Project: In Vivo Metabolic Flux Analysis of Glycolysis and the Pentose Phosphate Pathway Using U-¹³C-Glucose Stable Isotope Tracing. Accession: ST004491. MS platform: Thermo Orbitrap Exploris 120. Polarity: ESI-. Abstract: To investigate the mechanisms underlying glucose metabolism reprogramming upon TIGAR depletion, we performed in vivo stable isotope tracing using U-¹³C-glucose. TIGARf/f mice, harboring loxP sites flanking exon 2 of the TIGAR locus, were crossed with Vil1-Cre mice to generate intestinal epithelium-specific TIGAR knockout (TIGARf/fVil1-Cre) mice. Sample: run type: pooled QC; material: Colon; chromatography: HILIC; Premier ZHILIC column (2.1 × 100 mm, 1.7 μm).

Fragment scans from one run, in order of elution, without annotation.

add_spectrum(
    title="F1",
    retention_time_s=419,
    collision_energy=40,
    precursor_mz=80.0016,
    x=[80.0016, 79.9575],
    ab=[1000, 46]
)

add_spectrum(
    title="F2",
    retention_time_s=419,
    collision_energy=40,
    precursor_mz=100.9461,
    x=[100.9462, 68.0212, 63.6143],
    ab=[1000, 49, 52]
)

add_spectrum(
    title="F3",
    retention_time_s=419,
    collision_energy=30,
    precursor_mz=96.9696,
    x=[96.9698, 78.9591],
    ab=[716, 1000]
)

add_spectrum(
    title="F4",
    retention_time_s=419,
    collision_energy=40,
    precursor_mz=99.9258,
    x=[99.9259, 54.5902],
    ab=[1000, 34]
)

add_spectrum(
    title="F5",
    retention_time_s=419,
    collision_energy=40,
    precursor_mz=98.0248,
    x=[98.0249, 53.2431],
    ab=[1000, 107]
)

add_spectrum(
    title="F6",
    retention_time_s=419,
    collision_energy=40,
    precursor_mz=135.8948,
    x=[135.8949, 109.0163, 108.0320, 93.0207, 89.1114, 66.0101],
    ab=[1000, 98, 90, 346, 66, 192]
)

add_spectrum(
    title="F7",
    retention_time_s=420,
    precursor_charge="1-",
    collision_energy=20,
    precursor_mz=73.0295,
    x=[53.3991],
    ab=[1000]
)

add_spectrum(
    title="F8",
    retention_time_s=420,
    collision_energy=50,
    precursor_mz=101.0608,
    x=[101.0610, 60.9384],
    ab=[1000, 125]
)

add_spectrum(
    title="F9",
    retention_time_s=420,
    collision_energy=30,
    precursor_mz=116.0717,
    x=[116.0719, 99.9259],
    ab=[530, 1000]
)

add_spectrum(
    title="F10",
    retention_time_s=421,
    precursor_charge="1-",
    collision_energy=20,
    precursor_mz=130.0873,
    x=[130.0875, 96.8666, 57.9460, 55.3001],
    ab=[1000, 31, 29, 34]
)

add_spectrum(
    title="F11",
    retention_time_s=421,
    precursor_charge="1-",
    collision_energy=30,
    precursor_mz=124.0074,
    x=[124.0073, 108.0770, 79.9574],
    ab=[1000, 47, 257]
)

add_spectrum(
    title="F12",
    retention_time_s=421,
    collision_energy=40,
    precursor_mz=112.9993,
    x=[112.9995, 68.9957, 58.8900],
    ab=[550, 1000, 94]
)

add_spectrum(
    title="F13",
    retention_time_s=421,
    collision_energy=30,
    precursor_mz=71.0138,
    x=[71.0339, 71.0139],
    ab=[260, 1000]
)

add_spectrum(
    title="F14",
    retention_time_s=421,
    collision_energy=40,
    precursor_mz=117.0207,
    x=[117.0210, 99.9260],
    ab=[120, 1000]
)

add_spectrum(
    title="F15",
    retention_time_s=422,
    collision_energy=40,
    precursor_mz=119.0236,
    x=[101.9238, 101.0062, 94.9808, 93.0211, 92.0130, 76.9700, 66.0099, 58.9030],
    ab=[962, 122, 205, 342, 201, 930, 1000, 93]
)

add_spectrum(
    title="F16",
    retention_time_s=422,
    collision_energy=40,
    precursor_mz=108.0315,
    x=[108.0318, 66.0098, 52.0730],
    ab=[1000, 988, 165]
)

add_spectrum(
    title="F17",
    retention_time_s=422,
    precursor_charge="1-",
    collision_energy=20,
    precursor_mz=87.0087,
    x=[87.0454, 87.0091, 87.0036],
    ab=[186, 424, 1000]
)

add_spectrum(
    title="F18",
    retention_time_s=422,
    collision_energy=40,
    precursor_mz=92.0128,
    x=[90.4094, 66.0099, 65.0147, 59.4345],
    ab=[276, 683, 1000, 272]
)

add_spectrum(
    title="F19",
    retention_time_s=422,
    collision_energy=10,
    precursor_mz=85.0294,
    x=[85.0295, 57.0065],
    ab=[1000, 108]
)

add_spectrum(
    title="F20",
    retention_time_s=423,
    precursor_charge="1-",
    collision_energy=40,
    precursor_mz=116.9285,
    x=[100.9259, 90.0096],
    ab=[1000, 169]
)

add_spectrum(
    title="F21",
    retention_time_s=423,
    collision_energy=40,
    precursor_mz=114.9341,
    x=[114.9341, 101.8684, 99.9266, 97.9313, 71.0138],
    ab=[1000, 10, 11, 229, 47]
)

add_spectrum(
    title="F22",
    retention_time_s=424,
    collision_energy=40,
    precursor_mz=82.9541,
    x=[83.0251, 83.0125, 82.9542],
    ab=[115, 60, 1000]
)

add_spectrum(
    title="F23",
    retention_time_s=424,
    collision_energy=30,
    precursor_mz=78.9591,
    x=[79.0176, 78.9591, 78.9191, 77.5042],
    ab=[35, 1000, 130, 25]
)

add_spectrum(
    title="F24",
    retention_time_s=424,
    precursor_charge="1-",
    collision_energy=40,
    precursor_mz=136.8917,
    x=[136.8918, 122.9882, 99.9263, 93.0459, 66.0097, 56.0000],
    ab=[1000, 18, 42, 296, 28, 19]
)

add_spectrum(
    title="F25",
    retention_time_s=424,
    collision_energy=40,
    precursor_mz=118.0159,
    x=[118.0159, 100.9259, 90.0097, 66.0098],
    ab=[584, 1000, 196, 48]
)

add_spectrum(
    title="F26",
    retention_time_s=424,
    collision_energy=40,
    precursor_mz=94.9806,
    x=[94.9806, 92.9033, 76.9700],
    ab=[746, 97, 1000]
)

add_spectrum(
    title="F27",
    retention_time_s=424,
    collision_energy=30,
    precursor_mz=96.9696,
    x=[96.9698, 78.9590],
    ab=[682, 1000]
)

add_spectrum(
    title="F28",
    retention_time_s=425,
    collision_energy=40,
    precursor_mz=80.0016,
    x=[80.0016, 79.9577],
    ab=[1000, 30]
)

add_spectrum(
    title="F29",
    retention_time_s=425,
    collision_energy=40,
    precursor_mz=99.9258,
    x=[99.9258, 86.8243, 77.8815, 70.5117, 62.5616, 60.1826],
    ab=[1000, 37, 45, 40, 37, 40]
)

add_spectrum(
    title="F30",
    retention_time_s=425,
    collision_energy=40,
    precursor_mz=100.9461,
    x=[100.9463, 79.7221, 63.0861],
    ab=[1000, 35, 38]
)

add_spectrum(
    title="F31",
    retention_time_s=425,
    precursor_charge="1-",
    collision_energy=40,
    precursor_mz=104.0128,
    x=[104.0130, 91.0373, 66.0109],
    ab=[1000, 57, 61]
)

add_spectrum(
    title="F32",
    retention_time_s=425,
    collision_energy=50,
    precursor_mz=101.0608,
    x=[101.0609, 61.7246],
    ab=[1000, 103]
)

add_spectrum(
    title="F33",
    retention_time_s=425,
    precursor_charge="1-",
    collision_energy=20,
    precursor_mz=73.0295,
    x=[73.4038, 71.5650],
    ab=[1000, 854]
)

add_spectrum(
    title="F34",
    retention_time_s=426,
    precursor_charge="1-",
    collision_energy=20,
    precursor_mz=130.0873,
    x=[130.0874, 88.8403, 50.4774],
    ab=[1000, 38, 32]
)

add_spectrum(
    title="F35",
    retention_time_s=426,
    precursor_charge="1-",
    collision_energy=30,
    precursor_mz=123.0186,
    x=[119.5868, 89.9041, 79.9576],
    ab=[244, 239, 1000]
)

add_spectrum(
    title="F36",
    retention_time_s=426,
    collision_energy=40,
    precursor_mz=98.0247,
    x=[98.0246],
    ab=[1000]
)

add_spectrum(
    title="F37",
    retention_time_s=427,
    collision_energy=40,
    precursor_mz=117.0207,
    x=[117.0209, 99.9259],
    ab=[122, 1000]
)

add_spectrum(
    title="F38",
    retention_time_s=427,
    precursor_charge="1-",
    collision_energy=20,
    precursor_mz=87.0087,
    x=[87.0091, 65.4973, 62.6956, 62.3643, 59.8776],
    ab=[1000, 209, 216, 233, 250]
)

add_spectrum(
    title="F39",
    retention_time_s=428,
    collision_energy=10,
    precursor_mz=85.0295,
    x=[85.0294, 70.0144],
    ab=[1000, 201]
)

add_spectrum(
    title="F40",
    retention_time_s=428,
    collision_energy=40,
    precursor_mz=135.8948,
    x=[135.8948, 109.0159, 93.0208, 87.0447, 75.0785, 66.0098],
    ab=[1000, 131, 353, 60, 58, 115]
)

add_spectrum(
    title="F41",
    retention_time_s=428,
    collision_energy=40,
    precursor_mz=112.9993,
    x=[112.9991, 68.9959],
    ab=[443, 1000]
)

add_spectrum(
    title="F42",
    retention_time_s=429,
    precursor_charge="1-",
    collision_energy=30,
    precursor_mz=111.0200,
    x=[111.0203, 67.0191],
    ab=[1000, 177]
)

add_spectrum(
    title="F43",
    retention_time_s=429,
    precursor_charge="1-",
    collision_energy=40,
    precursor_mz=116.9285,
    x=[100.9260, 90.0099, 66.0098],
    ab=[1000, 208, 51]
)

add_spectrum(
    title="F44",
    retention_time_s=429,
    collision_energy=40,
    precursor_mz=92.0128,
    x=[66.0100, 65.0146, 60.0588],
    ab=[1000, 765, 228]
)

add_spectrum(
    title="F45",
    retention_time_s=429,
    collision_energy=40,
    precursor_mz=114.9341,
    x=[114.9342, 97.9314, 86.4885, 71.0138, 66.8021],
    ab=[1000, 245, 11, 41, 10]
)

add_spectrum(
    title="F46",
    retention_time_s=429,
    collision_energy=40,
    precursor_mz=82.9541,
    x=[82.9541, 81.0119, 66.9592, 65.9785],
    ab=[1000, 29, 47, 28]
)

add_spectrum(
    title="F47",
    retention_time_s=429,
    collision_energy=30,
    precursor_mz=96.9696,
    x=[96.9699, 78.9591],
    ab=[723, 1000]
)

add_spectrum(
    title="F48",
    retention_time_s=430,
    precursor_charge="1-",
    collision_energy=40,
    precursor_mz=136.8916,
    x=[136.8918, 99.9257, 93.0459, 81.0624, 79.9574, 74.0353, 61.9999, 53.0344],
    ab=[1000, 48, 262, 18, 34, 17, 21, 19]
)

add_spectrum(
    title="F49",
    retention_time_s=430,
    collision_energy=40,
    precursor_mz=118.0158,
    x=[118.0160, 100.9261, 90.0098],
    ab=[624, 1000, 189]
)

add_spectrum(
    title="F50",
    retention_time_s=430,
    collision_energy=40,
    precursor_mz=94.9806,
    x=[94.9809, 76.9702, 54.0841],
    ab=[846, 1000, 88]
)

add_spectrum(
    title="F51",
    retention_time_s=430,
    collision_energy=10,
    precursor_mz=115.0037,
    x=[115.0038, 71.0140],
    ab=[430, 1000]
)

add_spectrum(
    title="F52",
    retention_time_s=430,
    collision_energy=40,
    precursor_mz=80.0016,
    x=[80.0017, 77.4293, 76.9766],
    ab=[1000, 22, 21]
)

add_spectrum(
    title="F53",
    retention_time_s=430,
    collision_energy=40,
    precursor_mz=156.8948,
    x=[156.8949, 139.8919, 114.9342, 112.9556, 83.9082, 59.0138, 56.0512],
    ab=[1000, 85, 73, 36, 31, 252, 31]
)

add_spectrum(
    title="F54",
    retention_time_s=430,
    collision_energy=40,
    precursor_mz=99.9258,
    x=[99.9258, 80.5678, 70.8719],
    ab=[1000, 42, 33]
)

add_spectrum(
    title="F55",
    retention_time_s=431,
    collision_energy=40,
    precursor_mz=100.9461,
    x=[100.9462, 87.0149],
    ab=[1000, 42]
)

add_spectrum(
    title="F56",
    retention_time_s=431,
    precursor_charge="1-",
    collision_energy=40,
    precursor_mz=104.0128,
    x=[104.0129, 101.5414, 80.4929, 69.0109, 59.8066, 54.3106],
    ab=[1000, 62, 54, 61, 61, 54]
)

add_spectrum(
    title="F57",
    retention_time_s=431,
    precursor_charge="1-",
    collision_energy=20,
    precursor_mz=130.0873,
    x=[130.0875, 99.3189, 59.7722, 58.6844],
    ab=[1000, 35, 37, 40]
)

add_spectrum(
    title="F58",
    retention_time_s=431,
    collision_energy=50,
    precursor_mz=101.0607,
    x=[101.0609, 93.9669],
    ab=[1000, 104]
)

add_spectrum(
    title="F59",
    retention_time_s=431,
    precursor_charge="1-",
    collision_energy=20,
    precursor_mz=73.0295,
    x=[61.7796],
    ab=[1000]
)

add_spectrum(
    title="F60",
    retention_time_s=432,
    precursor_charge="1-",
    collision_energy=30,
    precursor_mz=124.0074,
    x=[124.0073, 79.9574],
    ab=[1000, 310]
)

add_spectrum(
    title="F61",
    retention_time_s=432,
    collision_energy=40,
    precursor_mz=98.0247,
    x=[98.0248, 67.1893],
    ab=[1000, 103]
)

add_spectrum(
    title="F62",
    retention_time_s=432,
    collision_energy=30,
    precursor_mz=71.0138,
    x=[71.0139],
    ab=[1000]
)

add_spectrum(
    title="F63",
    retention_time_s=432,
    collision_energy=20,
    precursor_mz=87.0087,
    x=[87.0091, 79.9728],
    ab=[1000, 253]
)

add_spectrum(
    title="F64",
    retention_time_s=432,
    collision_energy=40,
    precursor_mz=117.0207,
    x=[117.0207, 99.9259],
    ab=[121, 1000]
)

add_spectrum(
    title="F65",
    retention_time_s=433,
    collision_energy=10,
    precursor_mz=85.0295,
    x=[85.0295, 85.0043, 84.9906, 84.9511],
    ab=[208, 1000, 492, 413]
)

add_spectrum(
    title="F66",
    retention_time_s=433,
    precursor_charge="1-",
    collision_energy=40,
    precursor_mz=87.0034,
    x=[87.0450, 87.0089, 87.0033],
    ab=[123, 126, 1000]
)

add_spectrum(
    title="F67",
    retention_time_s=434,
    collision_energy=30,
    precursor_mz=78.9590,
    x=[78.9591, 59.9812],
    ab=[1000, 26]
)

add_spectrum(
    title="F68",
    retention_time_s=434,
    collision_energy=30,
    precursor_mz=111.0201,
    x=[111.0204, 83.0142, 67.0189],
    ab=[1000, 108, 119]
)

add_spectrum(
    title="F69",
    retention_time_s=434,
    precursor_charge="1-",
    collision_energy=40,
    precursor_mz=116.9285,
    x=[100.9259, 90.0098, 66.0098],
    ab=[1000, 203, 68]
)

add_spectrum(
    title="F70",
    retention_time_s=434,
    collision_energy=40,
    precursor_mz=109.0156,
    x=[109.0157, 66.0100, 57.2590],
    ab=[1000, 92, 56]
)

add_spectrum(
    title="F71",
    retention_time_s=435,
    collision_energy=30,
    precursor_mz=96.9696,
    x=[96.9698, 78.9591],
    ab=[658, 1000]
)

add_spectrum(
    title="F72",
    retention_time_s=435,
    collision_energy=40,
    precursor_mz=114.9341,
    x=[114.9342, 99.9259, 97.9314, 71.0138],
    ab=[1000, 12, 191, 30]
)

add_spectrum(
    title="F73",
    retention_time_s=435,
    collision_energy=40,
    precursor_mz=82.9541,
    x=[82.9541, 66.9589],
    ab=[1000, 23]
)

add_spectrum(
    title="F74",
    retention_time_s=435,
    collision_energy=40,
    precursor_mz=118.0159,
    x=[118.0158, 100.9259, 90.0098],
    ab=[580, 1000, 174]
)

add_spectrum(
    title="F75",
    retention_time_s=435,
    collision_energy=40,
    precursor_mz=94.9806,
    x=[94.9809, 80.0539, 76.9701, 71.1017, 70.9806],
    ab=[776, 81, 1000, 77, 89]
)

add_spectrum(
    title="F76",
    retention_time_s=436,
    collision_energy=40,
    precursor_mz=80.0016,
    x=[80.0017, 73.6340, 56.0917],
    ab=[1000, 23, 22]
)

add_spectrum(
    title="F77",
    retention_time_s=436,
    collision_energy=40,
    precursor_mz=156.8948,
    x=[156.8948, 153.9334, 139.8928, 114.9346, 114.8569, 97.9314, 59.0139],
    ab=[1000, 44, 77, 108, 42, 45, 292]
)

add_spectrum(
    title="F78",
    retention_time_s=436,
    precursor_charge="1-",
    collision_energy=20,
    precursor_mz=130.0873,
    x=[130.0876, 117.9422, 105.8709, 62.6565],
    ab=[1000, 36, 42, 44]
)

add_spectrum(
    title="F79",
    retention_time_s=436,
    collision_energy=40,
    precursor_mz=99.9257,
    x=[99.9259, 93.7758, 81.1835, 77.7840, 67.6857, 62.5198],
    ab=[1000, 37, 34, 34, 34, 32]
)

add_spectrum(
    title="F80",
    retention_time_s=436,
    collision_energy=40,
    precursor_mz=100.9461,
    x=[100.9462, 57.3321, 57.1388, 57.1349],
    ab=[1000, 31, 43, 31]
)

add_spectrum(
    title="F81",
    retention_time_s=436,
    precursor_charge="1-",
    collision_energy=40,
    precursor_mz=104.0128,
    x=[104.0128, 94.9612, 58.2359, 51.2362],
    ab=[1000, 68, 74, 59]
)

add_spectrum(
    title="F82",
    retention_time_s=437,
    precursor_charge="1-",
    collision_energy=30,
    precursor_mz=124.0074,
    x=[124.0074, 79.9574, 68.3489, 58.5212],
    ab=[1000, 373, 45, 47]
)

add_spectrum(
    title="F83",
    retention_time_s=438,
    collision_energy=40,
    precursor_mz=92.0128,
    x=[66.0098, 65.0642, 65.0146],
    ab=[783, 305, 1000]
)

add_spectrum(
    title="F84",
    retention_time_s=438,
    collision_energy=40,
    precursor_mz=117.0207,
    x=[117.0208, 99.9259],
    ab=[99, 1000]
)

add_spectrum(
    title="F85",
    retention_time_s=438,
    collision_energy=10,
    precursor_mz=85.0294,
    x=[85.0295, 85.0043, 84.9907, 84.9512],
    ab=[188, 646, 1000, 319]
)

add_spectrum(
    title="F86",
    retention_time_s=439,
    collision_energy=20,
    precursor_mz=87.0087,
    x=[87.0092, 69.9321],
    ab=[1000, 147]
)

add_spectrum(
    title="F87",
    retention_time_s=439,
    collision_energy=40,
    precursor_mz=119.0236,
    x=[101.9238, 94.9807, 93.0209, 92.0132, 76.9702, 66.0098, 65.0149, 60.9751],
    ab=[859, 259, 209, 246, 1000, 712, 80, 97]
)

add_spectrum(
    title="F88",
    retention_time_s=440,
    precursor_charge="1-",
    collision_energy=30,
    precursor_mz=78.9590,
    x=[78.9590, 50.8840],
    ab=[1000, 41]
)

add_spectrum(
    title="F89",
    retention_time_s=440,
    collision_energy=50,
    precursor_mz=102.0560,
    x=[89.0117, 72.5894, 69.8906, 63.6710, 56.6788, 52.1643, 50.1768],
    ab=[847, 858, 874, 904, 827, 1000, 880]
)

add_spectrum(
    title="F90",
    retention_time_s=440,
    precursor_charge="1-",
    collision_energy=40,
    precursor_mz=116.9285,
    x=[100.9259, 90.0097],
    ab=[1000, 151]
)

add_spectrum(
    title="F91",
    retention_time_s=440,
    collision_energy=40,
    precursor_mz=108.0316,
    x=[108.0318, 66.0098, 63.8974],
    ab=[1000, 914, 185]
)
